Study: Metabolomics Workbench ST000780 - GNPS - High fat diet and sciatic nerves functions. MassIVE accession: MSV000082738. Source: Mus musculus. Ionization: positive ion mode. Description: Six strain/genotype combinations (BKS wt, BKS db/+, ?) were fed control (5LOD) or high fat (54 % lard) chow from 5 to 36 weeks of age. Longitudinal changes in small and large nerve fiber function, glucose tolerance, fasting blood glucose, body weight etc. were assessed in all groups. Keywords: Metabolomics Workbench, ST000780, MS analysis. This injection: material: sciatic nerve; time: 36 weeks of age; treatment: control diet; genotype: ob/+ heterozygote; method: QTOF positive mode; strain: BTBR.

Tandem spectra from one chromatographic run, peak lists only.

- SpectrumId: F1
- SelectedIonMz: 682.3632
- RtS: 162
m/z,intensity
682.360,100
637.307,19
581.239,11
525.181,3
516.897,1
516.396,1
393.091,1
351.766,1
351.266,1
$$$$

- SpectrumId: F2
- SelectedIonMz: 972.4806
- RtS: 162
m/z,intensity
972.479,13
654.328,22
638.309,2
637.304,100
635.262,1
581.242,17
525.181,3
$$$$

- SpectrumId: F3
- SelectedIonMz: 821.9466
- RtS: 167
m/z,intensity
821.955,8
663.440,2
659.287,100
656.803,26
654.344,10
638.305,6
637.307,84
626.490,5
581.234,17
525.182,3
515.906,4
353.266,3
350.758,5
350.252,5
$$$$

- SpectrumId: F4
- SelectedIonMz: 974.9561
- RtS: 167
m/z,intensity
800.443,10
718.485,5
662.333,5
661.293,9
659.292,69
644.322,100
644.299,24
643.310,45
637.303,40
585.359,17
338.300,7
337.280,46
$$$$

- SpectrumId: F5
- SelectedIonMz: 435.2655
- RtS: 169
m/z,intensity
435.267,25
418.245,1
417.348,4
415.272,1
375.247,25
375.026,2
353.267,100
314.995,2
301.236,1
301.213,10
104.993,9
$$$$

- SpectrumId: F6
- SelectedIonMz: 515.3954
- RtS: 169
m/z,intensity
515.397,100
455.206,17
453.245,4
387.249,27
361.207,3
350.259,100
321.199,3
313.275,3
295.194,21
231.141,6
223.054,13
131.001,5
112.031,4
95.086,2
$$$$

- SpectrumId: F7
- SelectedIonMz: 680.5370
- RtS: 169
m/z,intensity
680.539,6
515.398,53
350.315,41
350.257,40
349.314,53
348.309,32
333.290,57
332.286,100
331.285,72
315.279,36
314.275,60
313.275,50
240.239,11
239.236,14
$$$$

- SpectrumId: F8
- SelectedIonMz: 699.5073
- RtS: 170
m/z,intensity
699.505,100
639.476,8
625.469,43
607.462,38
547.453,2
534.369,2
461.290,8
429.256,2
387.242,32
369.308,2
369.237,46
351.222,5
313.210,7
295.193,40
$$$$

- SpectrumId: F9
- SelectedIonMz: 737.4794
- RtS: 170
m/z,intensity
737.476,100
701.518,7
699.506,31
627.454,5
625.471,24
607.462,23
407.206,8
407.191,5
387.237,12
371.244,4
369.236,12
296.200,9
295.190,21
100.111,9
$$$$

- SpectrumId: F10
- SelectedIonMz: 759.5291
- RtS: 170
m/z,intensity
759.527,91
699.504,38
625.471,11
607.461,8
461.279,2
429.252,100
387.241,6
369.230,12
313.205,4
295.193,33
$$$$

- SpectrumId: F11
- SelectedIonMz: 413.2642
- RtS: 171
m/z,intensity
413.268,100
354.271,18
353.250,2
353.064,3
353.029,6
313.272,5
311.013,12
293.006,32
279.212,3
232.982,33
218.022,4
175.046,13
148.884,3
146.869,5
$$$$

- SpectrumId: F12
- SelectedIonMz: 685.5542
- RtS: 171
m/z,intensity
685.556,25
668.560,1
650.537,5
551.499,1
412.307,6
355.273,64
354.269,100
353.266,69
313.270,1
$$$$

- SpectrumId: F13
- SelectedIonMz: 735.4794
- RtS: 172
m/z,intensity
735.482,100
699.510,28
662.417,6
625.468,18
617.185,3
607.457,12
461.271,3
405.257,3
405.211,8
387.257,2
387.239,8
369.230,8
313.209,2
295.193,22
$$$$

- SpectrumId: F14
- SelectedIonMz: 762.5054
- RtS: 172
m/z,intensity
762.508,100
702.518,5
700.509,31
699.503,7
626.476,6
625.481,2
608.448,4
432.226,72
430.248,4
387.245,4
369.229,7
296.201,3
295.196,21
184.075,3
$$$$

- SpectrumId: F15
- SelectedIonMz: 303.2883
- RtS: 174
m/z,intensity
286.215,26
285.223,63
268.238,51
268.197,89
250.190,39
199.031,26
195.046,26
180.973,42
149.092,30
138.966,44
107.072,100
97.986,25
89.061,69
59.063,34
$$$$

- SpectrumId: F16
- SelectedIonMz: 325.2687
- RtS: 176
m/z,intensity
308.295,52
308.207,18
291.270,38
273.254,59
195.037,100
163.151,3
116.971,33
104.994,5
95.084,21
69.072,9
$$$$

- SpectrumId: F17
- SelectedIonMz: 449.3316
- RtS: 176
m/z,intensity
449.331,86
431.008,6
388.968,6
368.333,5
295.328,2
295.313,2
255.002,20
244.825,4
195.038,26
170.910,4
152.900,2
149.138,5
116.967,20
59.063,100
$$$$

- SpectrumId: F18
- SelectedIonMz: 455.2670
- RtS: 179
m/z,intensity
455.270,53
414.265,4
397.323,10
395.248,20
339.224,12
335.226,5
321.238,5
321.209,100
232.976,2
195.039,2
$$$$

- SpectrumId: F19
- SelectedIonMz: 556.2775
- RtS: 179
m/z,intensity
556.277,11
539.256,100
483.194,10
373.100,15
372.106,6
371.101,7
357.067,12
356.070,3
355.070,7
253.121,4
231.078,6
225.061,3
175.016,5
159.080,20
$$$$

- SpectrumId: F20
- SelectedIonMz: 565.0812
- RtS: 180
m/z,intensity
565.083,15
505.280,17
466.337,8
444.233,7
444.210,2
371.054,100
353.046,4
329.006,15
310.996,5
295.005,2
286.958,4
268.952,6
195.036,34
116.969,4
$$$$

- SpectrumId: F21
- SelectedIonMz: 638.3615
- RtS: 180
m/z,intensity
638.363,100
621.309,4
621.297,3
582.227,2
578.226,4
545.317,1
539.255,14
524.929,1
523.462,1
483.186,3
457.208,1
337.026,2
175.017,1
100.112,12
$$$$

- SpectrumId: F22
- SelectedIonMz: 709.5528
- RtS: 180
m/z,intensity
709.555,3
649.328,2
589.273,2
493.165,2
379.282,100
353.282,5
353.266,18
177.109,1
$$$$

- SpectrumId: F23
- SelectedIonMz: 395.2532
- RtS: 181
m/z,intensity
395.258,100
378.332,3
339.218,3
335.227,7
321.210,59
232.980,4
209.117,4
201.042,2
196.124,1
195.120,5
195.041,7
149.025,1
88.078,5
$$$$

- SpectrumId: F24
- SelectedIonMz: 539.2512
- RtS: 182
m/z,intensity
539.251,100
521.361,11
483.194,22
477.250,46
403.242,5
253.120,6
231.076,18
195.039,6
185.077,39
184.073,67
175.017,12
159.082,36
125.003,6
104.106,18
$$$$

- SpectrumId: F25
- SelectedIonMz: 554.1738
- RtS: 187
m/z,intensity
554.178,18
537.147,7
519.135,7
492.224,6
415.045,3
371.101,100
369.346,3
355.071,73
341.021,4
297.081,8
281.052,23
267.001,18
223.063,28
207.033,10
$$$$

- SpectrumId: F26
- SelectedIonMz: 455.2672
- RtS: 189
m/z,intensity
455.268,65
414.286,5
397.316,11
395.295,2
395.248,27
339.221,7
321.245,4
321.211,100
284.177,2
261.112,2
112.990,1
$$$$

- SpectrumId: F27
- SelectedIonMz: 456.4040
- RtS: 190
m/z,intensity
456.402,19
439.285,6
421.263,6
396.253,11
376.969,5
341.307,7
340.222,9
322.233,13
322.213,43
321.210,11
232.979,5
149.027,6
100.112,100
83.088,10
$$$$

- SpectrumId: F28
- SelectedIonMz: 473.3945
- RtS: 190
m/z,intensity
473.398,81
438.259,8
279.117,20
279.094,69
244.193,9
237.086,21
195.035,100
146.889,7
134.973,11
116.966,26
100.117,4
88.077,34
59.070,4
59.063,9
$$$$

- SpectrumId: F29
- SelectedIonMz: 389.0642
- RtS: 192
m/z,intensity
389.067,6
371.055,19
329.244,5
329.008,1
195.036,100
152.990,2
134.979,4
116.968,28
$$$$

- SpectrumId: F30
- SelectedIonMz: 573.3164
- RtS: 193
m/z,intensity
573.316,98
556.318,25
555.338,3
532.226,35
515.234,3
411.189,4
379.284,15
217.017,100
195.035,82
175.110,5
161.133,19
133.102,5
119.083,7
116.970,7
$$$$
